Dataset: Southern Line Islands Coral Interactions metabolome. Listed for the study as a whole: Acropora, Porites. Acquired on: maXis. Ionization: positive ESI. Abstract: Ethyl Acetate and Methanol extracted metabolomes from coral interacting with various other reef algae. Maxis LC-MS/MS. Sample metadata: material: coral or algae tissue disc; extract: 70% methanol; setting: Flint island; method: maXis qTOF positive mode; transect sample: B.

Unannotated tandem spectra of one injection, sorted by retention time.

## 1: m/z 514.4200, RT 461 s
mz,intensity
102.0604,15
104.1142,18
105.0672,13
132.0608,17
161.0669,16
163.0762,15
174.0772,12
175.0798,16
184.0726,12
194.1133,12
230.1375,23
231.1569,14
234.0954,17
253.0774,13
286.2055,22
289.1447,14
305.1377,19
334.8474,15
336.1999,16
336.8900,12
341.1703,13
342.2619,100
343.2584,25
398.3227,22
403.2839,13
413.2976,12
419.2791,12
444.2640,13
445.3470,14
455.1404,12
457.3442,15
463.6850,18
467.2963,16
511.3646,13
512.3057,16
512.3643,12

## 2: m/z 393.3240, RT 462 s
mz,intensity
121.1022,27
123.0793,23
128.9549,27
129.0725,26
136.0751,27
143.9925,28
149.0293,41
150.0324,25
150.0934,23
164.1006,29
166.0890,28
167.1063,26
181.1223,30
187.0766,33
192.0915,27
206.1457,31
220.0726,25
223.0856,29
224.0766,23
237.1136,23
245.0461,26
245.1146,23
248.1809,22
250.1665,28
253.1502,29
262.1787,40
276.1923,100
283.1285,23
291.1584,44
311.0766,23
319.2027,28
333.2032,23
333.2758,22
337.1347,25
346.2623,23
391.2603,26

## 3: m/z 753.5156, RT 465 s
mz,intensity
156.1069,4
197.1084,5
226.9459,4
245.1146,4
290.2128,6
294.3118,5
299.0701,4
303.2008,4
331.2407,4
347.2054,5
354.3419,4
361.2577,4
367.2556,5
374.0761,4
374.2974,4
375.2935,4
385.2641,4
386.8675,5
386.9732,4
387.2149,4
387.2865,5
388.2464,100
389.2514,24
390.2521,8
391.1502,4
391.2522,4
392.3118,12
402.1776,4
402.9483,4
415.1974,4
434.1990,4
454.2406,4
522.2961,5
567.4342,4
594.1927,4
612.9094,5

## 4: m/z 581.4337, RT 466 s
mz,intensity
109.1018,5
133.0989,4
140.0718,4
156.0149,4
175.1351,4
186.1280,4
196.1483,4
215.1236,5
215.1462,11
222.9163,6
227.1979,5
236.1401,4
237.1137,6
278.1606,4
296.1653,5
299.2698,5
301.1425,6
302.1484,4
302.2088,100
303.2111,27
305.1295,5
320.2179,5
327.2177,4
350.1843,5
357.1611,4
381.2897,4
393.3353,6
394.3305,4
395.3516,7
438.2853,4
448.3045,6
462.4557,4
516.4404,4
565.0047,5
578.3671,4
579.3168,6

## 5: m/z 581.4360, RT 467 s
mz,intensity
104.1147,16
115.0750,15
122.1009,14
163.1092,28
165.0903,14
167.1861,15
175.1431,20
191.0943,20
250.1788,14
251.0912,15
269.1031,16
278.1407,18
279.1142,15
280.0693,16
302.2083,100
302.2451,19
303.2116,37
303.2390,15
305.1690,15
320.2990,17
325.1688,14
325.1975,28
333.2287,19
337.1495,17
339.1771,15
371.2292,14
379.2057,15
386.1241,15
389.2576,23
390.2612,15
407.2306,16
450.2368,20
561.3606,17
578.5347,14
579.3122,26
579.4000,19

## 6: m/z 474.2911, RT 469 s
mz,intensity
121.1001,63
140.1519,32
157.1007,62
159.1177,27
165.0902,28
175.0772,34
175.1110,28
176.1190,32
177.0897,33
179.0817,32
185.0785,30
193.1301,28
202.1205,90
203.1080,29
220.1325,53
221.0452,27
238.1453,72
264.2708,56
266.1248,30
273.0985,30
280.1562,28
295.2037,30
331.2646,28
332.1578,28
332.9744,34
362.1533,68
363.1592,40
363.2958,32
389.3495,38
411.3012,28
414.2592,32
415.2664,51
427.1568,33
431.4662,29
472.3351,32
474.2840,100

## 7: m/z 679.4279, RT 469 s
mz,intensity
165.8993,17
184.0693,27
197.1503,17
235.0922,16
247.1067,14
262.1719,16
269.2149,12
293.1725,14
299.1941,14
301.1596,14
301.2494,16
309.1595,13
334.1776,12
341.0858,13
349.2725,14
353.2526,13
364.2030,21
375.2936,13
375.3553,16
378.3341,18
391.2250,16
394.2068,13
403.2831,15
404.3519,17
418.8595,14
421.2213,13
472.2442,13
482.2968,13
503.3669,13
517.1871,14
525.3117,17
546.3793,13
574.0673,23
579.2194,16
677.4288,16
679.4220,100

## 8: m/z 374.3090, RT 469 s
mz,intensity
105.0713,20
109.0706,31
119.0804,19
123.0818,49
131.0039,22
133.0851,22
133.1012,24
135.0531,28
135.0740,19
137.0939,19
142.9650,23
153.1272,22
157.1081,27
169.0881,19
174.0517,23
176.0899,25
179.1435,100
184.0645,22
184.1077,24
187.0276,29
193.1577,24
205.0755,20
241.0589,23
249.1194,20
252.8684,26
257.1176,22
267.1614,21
276.1924,28
279.9327,24
289.1481,20
313.1406,25
319.1804,28
334.1848,23
335.1133,24
348.0943,20
374.3035,83

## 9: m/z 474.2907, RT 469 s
mz,intensity
66.9896,25
77.8962,22
107.0492,20
117.0045,19
121.0585,24
123.0415,21
131.0882,24
148.1219,24
153.0854,22
166.0865,24
174.0858,20
174.1315,60
175.1131,22
176.1223,28
176.1427,25
181.1180,31
185.0777,20
201.0511,20
202.1234,100
203.1250,21
204.1901,22
219.2084,23
222.1473,28
238.1429,49
242.1113,21
275.9708,21
280.1576,36
302.1390,30
325.2262,22
326.3002,21
354.2350,46
362.1570,23
363.1440,22
414.2667,43
416.2592,21
472.2744,25

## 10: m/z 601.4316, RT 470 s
mz,intensity
117.0928,38
135.0786,38
151.1095,45
152.1535,39
157.1045,47
166.0865,42
175.1325,59
177.1161,39
181.1250,34
183.0991,40
186.1332,36
219.0994,40
225.1475,38
233.1736,49
261.1963,35
274.1817,38
277.1789,36
279.0840,100
287.1244,39
293.1418,34
297.0928,62
297.1195,37
321.0866,38
324.1825,38
333.2734,58
363.9599,41
389.2441,37
403.3559,35
417.1382,34
418.1794,38
433.1669,40
447.2968,62
450.2620,39
599.3366,34
599.4828,42
601.4391,83

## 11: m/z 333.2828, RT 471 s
mz,intensity
93.0622,2
98.0699,2
109.1018,2
110.0978,3
123.1053,2
123.1235,2
134.9491,2
136.0751,3
136.1159,2
146.0923,2
150.0910,4
152.1081,8
161.0947,2
162.1295,2
177.1161,2
178.1302,3
183.2068,3
187.1583,2
195.0905,13
196.1010,2
204.9359,2
205.1211,2
205.8372,2
209.0823,3
224.1290,100
224.2018,2
225.1313,3
238.0217,3
248.9246,2
260.9841,2
270.1300,3
273.1281,2
276.0634,2
303.1800,2
304.2032,2
313.2181,2

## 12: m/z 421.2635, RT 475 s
mz,intensity
99.0440,16
123.0792,15
125.0640,48
146.9788,19
153.0564,100
154.0546,15
165.1617,20
171.0664,53
171.1405,30
199.0635,20
221.1072,17
249.1058,23
251.1275,20
255.1586,15
263.1685,17
269.0710,14
272.2603,16
291.1448,14
295.1325,14
295.1830,22
307.1748,19
309.1285,52
309.2013,15
338.2318,17
353.1514,22
357.2324,18
361.2083,14
361.2439,18
361.2575,21
362.1887,18
362.3743,19
363.2538,20
380.4350,20
380.6758,19
419.2300,14
419.2760,47

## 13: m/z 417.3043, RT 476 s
mz,intensity
93.0699,15
125.0571,16
133.1034,16
135.0485,21
135.1132,15
153.0535,100
161.1148,15
165.0237,16
167.0883,21
171.0633,17
171.1414,18
177.0128,23
187.1501,19
203.1135,20
239.1714,18
241.0650,16
249.1161,16
258.1845,20
266.9597,22
273.1444,15
305.2592,18
331.2120,23
333.3048,19
340.2921,17
343.1914,20
345.2740,18
349.2224,21
350.2065,18
357.3265,26
359.2214,16
377.2248,21
382.9430,15
390.3041,17
415.2823,16
415.3391,17
417.2995,22

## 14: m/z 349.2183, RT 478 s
mz,intensity
111.0312,45
111.9853,66
125.0635,37
153.0805,44
154.9999,46
163.0432,32
175.0273,37
177.0580,49
181.0822,36
193.0970,48
201.0540,38
204.0907,42
204.1349,35
219.1378,42
219.1662,34
230.9634,46
237.1506,36
237.1782,33
241.0930,42
252.1349,45
261.1064,36
263.1623,29
265.0448,36
267.1876,41
289.1686,32
289.1990,31
293.1692,42
293.2135,29
294.0696,34
311.2032,35
313.1971,43
335.1490,100
336.1636,32
346.3625,35
347.1853,54
347.2669,41

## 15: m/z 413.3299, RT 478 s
mz,intensity
95.0824,8
108.1104,6
109.1018,9
121.8943,8
125.0589,8
134.1020,7
140.0766,8
147.0007,9
151.1169,7
153.0523,12
154.0597,6
168.0649,6
171.0986,6
172.0541,7
176.1085,9
185.1381,7
193.1191,11
217.0879,9
225.0790,10
249.0849,6
251.0268,6
268.1808,7
269.1203,10
289.0501,13
295.1969,10
299.0668,8
300.8455,6
305.2387,7
310.7469,7
311.2769,9
338.4189,7
360.2296,7
368.2137,9
384.1362,7
411.2126,11
413.3260,100

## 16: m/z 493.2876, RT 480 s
mz,intensity
123.8399,25
139.0781,44
140.0670,29
150.1420,25
159.0800,30
161.0543,26
165.0466,25
167.0691,75
179.0682,49
183.0675,42
184.0697,29
185.0814,82
189.0514,25
197.0747,25
201.0707,27
207.0712,34
207.1412,26
210.1252,29
223.1360,30
225.0733,35
235.1683,35
240.1298,25
256.0940,29
258.1781,31
299.2041,25
310.2205,27
320.1171,25
351.2165,25
371.2281,26
382.1760,25
383.1749,43
415.2254,27
424.2449,25
432.3592,27
433.2601,100
435.2693,58

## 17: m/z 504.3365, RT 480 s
mz,intensity
107.0327,28
133.0643,21
151.0727,22
155.1037,25
177.1690,23
179.0712,65
184.0751,24
189.1320,24
197.0804,58
208.1351,42
216.0900,22
218.1241,27
225.1055,21
234.1165,23
236.1264,36
246.1500,21
254.1348,22
261.1318,22
264.1703,21
315.2288,23
332.1728,23
350.2623,22
352.0898,21
374.2876,24
375.9953,25
387.2470,22
388.2484,37
413.9934,22
437.7018,22
444.3029,29
445.3075,29
445.3451,25
447.2823,28
502.3124,44
502.3809,32
504.3299,100

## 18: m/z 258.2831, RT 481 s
mz,intensity
107.0842,47
115.0195,39
121.1066,42
129.0205,41
148.9665,50
158.0350,49
171.1050,20
175.0682,100
175.0956,37
183.0280,42
184.1131,37
185.1082,22
186.0518,46
186.0979,33
189.0445,36
199.9182,38
201.0454,39
201.1272,41
202.0796,27
209.1427,36
209.9177,18
211.9643,29
232.1747,31

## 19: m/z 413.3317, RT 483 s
mz,intensity
89.0533,49
95.0834,52
105.0693,58
108.0607,66
109.1033,81
112.0822,53
121.0629,47
133.9845,48
137.1313,46
147.1214,51
151.1463,56
153.0574,100
176.9521,49
181.0769,47
182.1202,49
182.8138,65
185.0407,48
189.0912,66
206.0202,47
220.0787,51
235.0954,56
249.1541,51
272.1292,56
299.1770,44
309.2016,54
310.9084,56
314.2018,65
327.2289,53
328.2195,47
329.0746,56
342.2227,54
342.8821,57
352.3593,56
359.2407,52
367.1991,99
367.2367,47

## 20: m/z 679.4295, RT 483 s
mz,intensity
169.0856,15
184.0754,14
223.0828,12
237.1068,13
249.1007,13
249.1604,14
251.1277,11
279.1110,14
288.1744,12
302.1380,11
309.1317,13
310.1227,13
315.7065,17
319.1654,14
326.2609,12
333.2652,12
340.1713,12
350.2186,12
352.8713,14
360.2297,11
367.1669,12
367.1922,12
368.1843,14
371.1412,12
373.2118,57
375.2321,12
376.3185,12
398.6731,12
401.8825,13
421.2542,12
426.2648,13
444.2936,14
616.3760,15
621.3844,18
676.3904,18
679.4227,100

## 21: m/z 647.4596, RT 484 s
mz,intensity
176.8274,4
196.0813,4
211.1420,4
243.8790,5
282.3051,3
295.1516,5
307.0980,3
319.9212,4
327.2246,3
332.2736,7
333.1858,3
333.2381,4
333.2774,6
334.0645,4
335.0292,4
335.2193,100
335.2680,4
335.2766,3
336.2217,20
337.2290,4
343.0807,3
343.1950,13
347.3035,4
352.2019,4
361.2044,5
368.2476,4
392.2528,3
396.2006,3
421.2572,4
424.1752,4
463.2990,3
520.4824,6
579.3099,4
610.2560,3
645.4195,7
645.4719,9

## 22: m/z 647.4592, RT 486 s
mz,intensity
97.9831,3
98.0540,3
111.0456,3
153.0605,3
199.1251,3
210.0472,2
223.1032,3
285.1679,3
292.1914,3
321.2360,2
327.2175,3
328.2170,3
329.2184,3
333.2721,7
335.2176,100
336.0965,3
336.2231,22
337.1635,3
337.2267,5
341.9754,3
342.2073,3
343.1926,29
344.1960,10
347.1846,2
349.2347,3
361.2057,8
363.2231,3
367.2263,3
417.3409,3
421.2578,3
546.4342,3
562.4001,3
613.4704,3
643.9650,3
644.5813,3
645.3951,4

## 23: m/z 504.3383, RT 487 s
mz,intensity
121.0343,25
151.0751,46
165.0891,43
166.0905,50
169.0777,32
179.0706,49
190.1271,27
197.0812,67
215.0906,26
218.1119,37
236.1292,91
237.1381,40
247.0904,28
254.1403,46
273.1839,26
305.1713,45
315.0912,27
332.1794,31
335.1455,86
335.2175,43
342.2003,28
343.1951,26
363.2045,29
371.2366,26
388.2384,44
392.1992,45
392.2277,42
395.1698,26
442.3026,43
443.3001,32
444.3096,100
445.3126,41
447.2731,27
457.2887,46
502.3221,51
502.3294,33

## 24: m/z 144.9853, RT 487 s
mz,intensity
105.9544,38
115.0557,39
128.0580,34
130.0670,12
131.9650,100
134.1572,17

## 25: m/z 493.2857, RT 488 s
mz,intensity
84.9673,50
107.0822,33
125.0946,37
141.0534,41
153.1666,34
158.9672,32
163.1397,32
165.0546,37
174.0884,37
175.1114,40
183.0622,56
187.0821,33
194.1299,36
203.1363,35
260.8330,34
272.1258,41
280.1158,43
289.2022,33
294.1411,34
315.0771,40
315.1761,33
320.1280,37
322.3575,34
332.1831,38
343.2026,33
347.2222,37
364.8299,42
371.2318,49
376.2195,44
381.1537,33
421.2906,36
428.2928,37
433.2498,33
491.3184,46
491.3898,50
493.2856,100

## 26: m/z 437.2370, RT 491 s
mz,intensity
104.1085,40
105.0733,35
107.0901,46
134.8912,47
135.0392,41
137.1031,46
154.9402,40
181.0901,36
184.0806,61
189.0910,44
193.0443,39
210.0993,57
217.2003,38
223.1391,54
227.0208,48
231.2113,44
248.1370,45
263.1297,45
264.0862,34
270.1658,34
275.0754,100
275.9112,41
279.0508,35
283.2691,51
303.1798,34
315.1366,36
321.1931,37
324.1788,37
326.1743,33
339.2209,38
342.8817,33
343.1729,39
371.1599,37
385.3225,37
393.2903,39
435.1947,38

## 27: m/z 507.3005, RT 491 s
mz,intensity
117.0777,14
122.0612,13
133.0656,13
153.0558,14
161.0618,14
177.1306,15
177.1558,16
179.0686,71
180.0683,13
181.1302,17
184.0806,13
197.0804,100
205.1438,13
207.1409,15
224.1064,14
232.1352,18
236.1308,13
239.0897,21
280.1557,14
287.2018,15
333.2249,13
334.1774,15
335.1401,22
348.1944,15
359.3685,16
392.2124,17
395.1657,41
397.1798,14
427.2717,14
444.3055,18
445.3147,17
447.2755,46
448.2670,17
504.3292,33
505.3301,47
507.2952,65

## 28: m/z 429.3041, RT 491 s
mz,intensity
111.0793,35
120.0902,35
123.1190,26
125.0233,25
138.1304,34
145.0189,27
148.0376,46
190.0363,35
190.1736,28
207.0639,29
233.1248,23
242.1478,23
251.1117,36
257.0792,40
259.9785,29
277.1755,30
280.1190,28
285.0170,24
291.1142,35
295.1932,26
301.1905,26
311.2922,100
312.2922,50
317.1719,23
318.1647,84
321.2184,24
321.2470,38
361.1970,26
387.2393,37
409.3416,38
411.2646,35
426.2931,46
426.3548,32
427.2664,27
427.3005,35
427.3322,70

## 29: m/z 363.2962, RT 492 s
mz,intensity
97.0633,28
109.0691,29
109.1019,23
122.8894,27
123.0174,35
123.0804,49
124.0482,20
140.0882,27
141.0935,27
159.1202,31
169.0932,25
176.0529,22
177.0896,26
179.1002,29
179.1422,100
180.1472,38
198.1295,26
217.0977,26
218.1664,20
227.1588,21
249.1726,23
250.1035,20
262.3264,20
263.1168,21
276.1724,20
279.0441,20
292.1985,28
303.2700,20
307.2236,24
307.2690,20
308.2361,21
331.2685,51
337.2041,27
339.2209,20
352.1721,22
353.1663,25

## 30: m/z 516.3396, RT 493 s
mz,intensity
78.9008,35
97.0281,34
107.0472,37
122.0723,37
139.0781,44
141.0464,42
172.1089,34
181.0498,34
189.1267,34
202.1252,36
207.0670,40
211.2175,40
213.0799,81
214.0820,42
248.1287,100
253.0725,39
261.9980,32
266.1385,52
267.1403,33
301.0733,37
341.3065,32
344.1897,33
350.0057,31
377.2395,31
400.2501,35
403.2841,31
404.2023,55
428.2353,34
456.3088,100
456.3557,31
457.3118,34
459.3624,34
461.2892,31
492.5129,37
495.3349,44
514.4750,33

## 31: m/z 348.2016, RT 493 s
mz,intensity
119.0826,41
143.0889,45
155.1064,33
159.1354,34
180.0792,53
184.1375,49
203.1449,87
219.1733,57
220.1850,39
221.1755,47
223.0977,33
224.1096,36
224.2049,36
226.0803,37
230.0871,51
249.1402,49
260.1714,46
265.1803,36
275.9180,49
284.8661,48
300.1519,41
317.1403,34
331.1647,54
331.2553,43
333.2833,67
334.2760,45
335.1594,100
336.1161,49
339.1405,40
343.2285,46
346.1699,34
346.3181,46

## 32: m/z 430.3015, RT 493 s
mz,intensity
109.0623,21
123.0396,20
145.0070,18
145.0981,25
149.0541,24
153.0387,30
167.0781,22
173.1261,28
185.1354,20
198.1297,23
202.1023,21
219.0259,28
226.9490,22
232.0172,26
235.0648,19
239.1316,22
249.0661,21
249.1052,23
253.1471,21
257.0603,19
275.0030,28
275.2275,20
293.1760,24
296.6966,22
311.2964,100
312.3023,39
318.1667,29
319.1785,24
345.2380,23
347.1779,22
371.2983,22
373.2491,20
374.2072,22
427.3076,21
428.3322,20
428.3630,22

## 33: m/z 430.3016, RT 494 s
mz,intensity
93.0679,22
138.9879,19
147.0922,21
153.0557,25
153.1296,23
169.0501,21
174.0909,16
177.1266,24
193.1106,20
197.1139,18
203.0568,17
221.0568,22
239.0882,19
243.0560,16
244.0935,23
259.1544,27
270.1756,19
277.1390,17
279.1239,19
284.1608,23
291.2228,22
297.0769,20
311.2929,100
317.1825,23
318.1649,46
319.1706,17
326.0233,20
349.1740,19
356.4015,20
369.2085,19
372.2227,17
389.2471,24
391.2365,17
397.2392,20
428.3667,17
430.2969,60

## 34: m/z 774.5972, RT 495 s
mz,intensity
97.0653,9
155.0864,8
155.8980,12
165.0492,9
171.1023,10
176.1321,8
227.0807,9
227.1224,9
270.9875,12
290.2116,10
317.2073,8
323.1439,9
334.2683,11
353.1825,9
365.1301,9
375.1818,8
376.3186,53
377.2738,8
403.3156,8
420.2330,8
421.1351,9
421.2556,100
421.3196,8
422.2560,28
423.2502,17
426.2520,9
435.1240,9
461.3219,8
463.3461,8
504.1304,8
521.3001,9
554.2460,8
672.9520,12
718.5134,8
772.9752,9
774.5974,10

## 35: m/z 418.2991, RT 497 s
mz,intensity
107.0495,17
107.1153,10
109.0624,9
124.9790,11
125.0604,22
126.0672,11
132.1090,11
135.0426,15
153.0538,100
154.0549,9
154.0895,8
158.9950,9
163.1145,10
171.0667,65
172.0620,10
179.1085,9
181.1011,9
183.1020,13
195.0741,10
197.1366,10
213.0293,8
215.0852,9
218.9524,9
227.1202,9
246.1006,12
249.1077,18
262.1464,8
265.1259,9
270.1172,11
309.1307,11
309.1633,10
336.2186,9
360.2311,9
361.2397,19
408.1874,10
416.2779,10

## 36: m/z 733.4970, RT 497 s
mz,intensity
135.0071,5
171.0636,7
221.1194,5
226.9521,5
233.1131,5
291.2166,5
309.1213,5
310.3140,5
311.3158,5
318.9081,5
335.2204,7
349.2059,5
361.2354,6
376.3215,6
391.8753,5
407.1627,5
418.2863,9
418.3713,6
419.2063,5
419.4059,6
420.3235,8
420.3510,5
421.2552,100
422.2190,5
422.2617,28
422.3743,5
423.2655,11
426.2035,5
427.2396,6
466.2606,5
475.7068,5
491.3391,5
499.7570,5
581.9440,6
589.6514,5
731.4351,5

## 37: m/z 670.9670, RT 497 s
mz,intensity
98.9788,66
117.0908,63
149.0858,80
153.0585,63
157.1208,63
177.1156,63
186.1199,80
201.1021,83
211.2379,70
215.1465,66
236.1648,72
254.8062,95
263.8119,83
267.1455,78
277.1859,63
293.1967,73
302.2108,69
331.7230,73
335.2159,95
359.2533,78
361.2782,63
361.2855,81
365.1574,66
411.2371,64
411.7862,100
423.4755,91
425.0948,66
426.2610,81
487.2404,66
492.3852,64
550.4815,75
595.1981,91
606.3571,73
612.4767,75
641.4288,66
669.4133,72

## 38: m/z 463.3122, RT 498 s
mz,intensity
108.0544,45
113.0979,49
123.0770,39
128.9956,39
131.0904,48
145.0980,47
147.0850,53
179.1056,57
193.0858,39
209.1139,39
235.0647,40
235.0921,43
235.1318,36
262.9200,47
275.0784,37
307.1783,41
312.3345,44
332.2628,49
349.2611,53
351.1749,100
352.1759,47
365.1612,43
373.3416,43
383.1573,59
389.2943,36
389.3375,53
395.1912,48
403.1319,39
405.1725,36
409.2370,39
414.2974,40
437.1900,37
443.9744,36
461.2537,50
461.2858,44
461.3255,75

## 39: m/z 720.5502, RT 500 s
mz,intensity
147.1091,12
150.0908,12
157.1030,11
159.0022,12
164.1070,11
178.1279,11
187.0956,17
194.1131,14
220.1645,22
221.1733,62
222.1768,11
223.0974,11
236.1746,14
249.1698,12
249.9523,14
250.1782,100
266.0758,11
266.1687,26
304.9045,11
305.1687,11
313.2081,11
335.2198,33
343.2097,12
345.2443,11
362.3022,12
363.3060,12
376.2848,12
403.3435,14
406.2186,12
408.3136,24
431.2779,14
461.3603,11
475.3369,12
516.3359,11
717.4520,15
718.5293,11

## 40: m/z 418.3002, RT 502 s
mz,intensity
92.1047,39
109.0686,39
114.0695,39
123.0816,41
135.1203,36
153.0528,99
171.0608,47
189.1377,45
191.1053,36
193.1661,43
209.1169,46
241.1394,44
248.0933,40
249.1100,44
254.0409,50
256.1294,36
279.1242,68
283.2325,45
288.1621,43
289.1584,36
295.0977,43
297.2722,41
304.1558,39
305.1552,40
306.1690,45
309.1346,39
319.1745,36
325.0505,42
331.2046,38
347.1723,47
348.2579,45
351.2281,100
352.2247,42
359.2180,40
362.2610,36
383.1615,36
